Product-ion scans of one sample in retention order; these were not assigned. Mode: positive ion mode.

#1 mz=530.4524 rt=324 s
#mass/charge	Abund
530.458	33.6
431.350	100.0
413.337	3.8
207.109	4.9
193.087	3.9
167.070	9.5
100.116	5.7

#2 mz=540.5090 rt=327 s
#mass/charge	Abund
540.504	100.0
523.469	14.4
492.207	6.2
439.376	4.4
327.212	3.8
191.109	1.0
133.092	1.6
100.111	2.1
59.064	16.0

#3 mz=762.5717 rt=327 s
#mass/charge	Abund
762.573	100.0
704.526	93.8
689.562	4.0
621.482	4.0
184.073	27.8

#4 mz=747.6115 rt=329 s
#mass/charge	Abund
747.605	50.9
689.560	100.0
184.073	35.4

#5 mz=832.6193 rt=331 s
#mass/charge	Abund
774.563	100.0
772.535	3.2
728.521	3.8
687.480	7.0
649.520	3.8
647.471	4.7
647.439	4.7
184.073	21.1

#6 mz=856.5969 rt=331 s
#mass/charge	Abund
826.531	21.7
825.499	8.1
812.484	10.7
798.587	49.4
798.562	100.0
796.546	29.2
796.512	24.5
776.513	7.9
756.556	13.0
756.542	14.3
755.540	55.7
755.501	7.8
711.518	12.6
711.482	7.5
673.519	7.3
673.463	9.8
671.464	22.0
633.449	19.0
631.394	30.8
579.538	6.8
578.543	6.8
184.074	46.0

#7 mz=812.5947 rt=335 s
#mass/charge	Abund
812.598	86.2
794.612	4.5
754.538	100.0
752.519	6.0
627.533	5.7
184.074	20.1

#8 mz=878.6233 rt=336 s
#mass/charge	Abund
861.554	15.5
860.608	100.0
834.543	5.2
819.488	4.0
818.493	3.3
805.564	8.4
780.556	3.6
774.499	5.0
703.420	5.4
698.561	9.5
695.520	4.7
601.515	86.0
554.508	11.2
536.502	86.3
520.508	5.6
518.494	29.1
506.501	11.0
409.171	4.4
282.280	3.9
264.269	17.7
252.261	4.1
184.074	22.3

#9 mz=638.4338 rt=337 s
#mass/charge	Abund
638.433	16.6
621.311	100.0
565.249	17.5
509.190	19.0
453.119	3.2
335.177	4.3
279.117	3.4
271.205	3.3
88.114	4.6

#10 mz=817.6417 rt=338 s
#mass/charge	Abund
800.544	3.2
759.565	5.6
744.455	6.7
730.540	100.0
688.396	7.3
576.271	4.5
219.176	13.9
184.073	14.8

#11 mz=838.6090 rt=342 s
#mass/charge	Abund
838.607	23.7
780.556	100.0
184.073	11.3

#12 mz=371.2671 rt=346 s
#mass/charge	Abund
371.263	100.0
362.760	3.1
362.263	32.1
294.197	1.9
264.272	13.4
252.148	2.3
239.152	1.1
239.144	3.3
222.023	10.8
184.074	3.0
163.962	3.5
162.946	26.2
136.935	3.4
118.922	7.2
107.083	1.1

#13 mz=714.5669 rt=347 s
#mass/charge	Abund
704.582	4.0
703.575	100.0
666.485	33.4
573.489	16.3
542.493	18.8
184.073	30.7

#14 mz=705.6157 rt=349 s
#mass/charge	Abund
703.329	3.3
687.572	9.4
186.078	26.8
185.076	54.0
184.073	100.0
125.000	5.1

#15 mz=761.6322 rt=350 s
#mass/charge	Abund
703.576	100.0
184.073	25.1

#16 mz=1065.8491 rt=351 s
#mass/charge	Abund
1065.847	55.3
725.557	63.8
703.576	100.0
666.484	10.4
184.072	13.3

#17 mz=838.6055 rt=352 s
#mass/charge	Abund
838.606	25.0
780.556	100.0
184.074	11.6

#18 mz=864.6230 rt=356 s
#mass/charge	Abund
864.622	33.8
806.570	100.0
184.073	12.5

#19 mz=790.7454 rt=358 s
#mass/charge	Abund
778.540	4.2
752.574	12.0
751.571	11.9
732.596	5.7
732.556	15.3
731.462	15.0
707.541	6.5
703.567	3.4
692.486	3.7
649.526	6.8
645.491	3.6
628.539	5.1
627.533	6.6
607.464	17.2
605.535	8.5
604.542	3.3
404.390	39.9
386.375	3.1
369.351	100.0
184.073	48.9

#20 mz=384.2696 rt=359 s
#mass/charge	Abund
384.274	100.0
375.268	19.9
367.356	3.1
349.037	4.1
324.012	2.0
292.303	1.9
288.931	6.3
262.265	5.3
262.251	9.3
255.122	2.6
222.019	4.9
184.077	1.1
166.060	1.4
162.947	32.5
158.108	1.4
149.130	2.0
136.928	1.3
118.914	1.8
100.114	3.8

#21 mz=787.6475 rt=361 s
#mass/charge	Abund
729.592	100.0
727.572	4.0
184.074	31.4

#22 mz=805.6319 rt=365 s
#mass/charge	Abund
805.621	100.0
782.571	2.9
769.484	0.9
746.483	2.3
732.554	1.3
622.491	2.0
621.490	0.9
184.073	27.6

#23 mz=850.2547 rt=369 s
#mass/charge	Abund
850.249	100.0
847.570	8.5
815.240	6.2
815.211	24.0
804.542	8.3
790.569	16.4
651.546	9.3
577.124	5.3
519.161	5.0
445.132	20.8
445.114	11.8
429.083	25.9
415.043	5.9
371.106	38.7
355.066	54.3
341.024	18.0
341.015	18.9
281.048	7.3
267.010	9.9
223.059	6.5
185.074	6.0
184.074	35.6

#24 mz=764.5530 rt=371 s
#mass/charge	Abund
623.505	100.0
579.536	17.1

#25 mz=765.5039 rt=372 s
#mass/charge	Abund
624.507	100.0
623.503	9.6
580.539	17.1

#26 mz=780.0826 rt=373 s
#mass/charge	Abund
760.577	53.0
759.574	100.0
758.572	63.1
721.477	24.7
597.484	17.3
575.504	5.0
185.076	6.0
184.073	53.2

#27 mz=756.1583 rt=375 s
#mass/charge	Abund
185.078	6.7
184.074	100.0

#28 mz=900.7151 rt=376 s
#mass/charge	Abund
900.719	48.7
840.561	8.4
758.571	100.0
184.073	12.5

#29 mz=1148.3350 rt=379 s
#mass/charge	Abund
1148.334	73.1
808.577	21.4
806.586	5.9
784.582	4.4
780.553	100.0
759.565	6.1
758.576	83.2
721.474	4.9
502.337	3.1
184.073	10.0

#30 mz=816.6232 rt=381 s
#mass/charge	Abund
781.563	4.5
758.572	100.0
675.537	5.6
631.567	3.5
184.074	18.7

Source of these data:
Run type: pooled QC
Method: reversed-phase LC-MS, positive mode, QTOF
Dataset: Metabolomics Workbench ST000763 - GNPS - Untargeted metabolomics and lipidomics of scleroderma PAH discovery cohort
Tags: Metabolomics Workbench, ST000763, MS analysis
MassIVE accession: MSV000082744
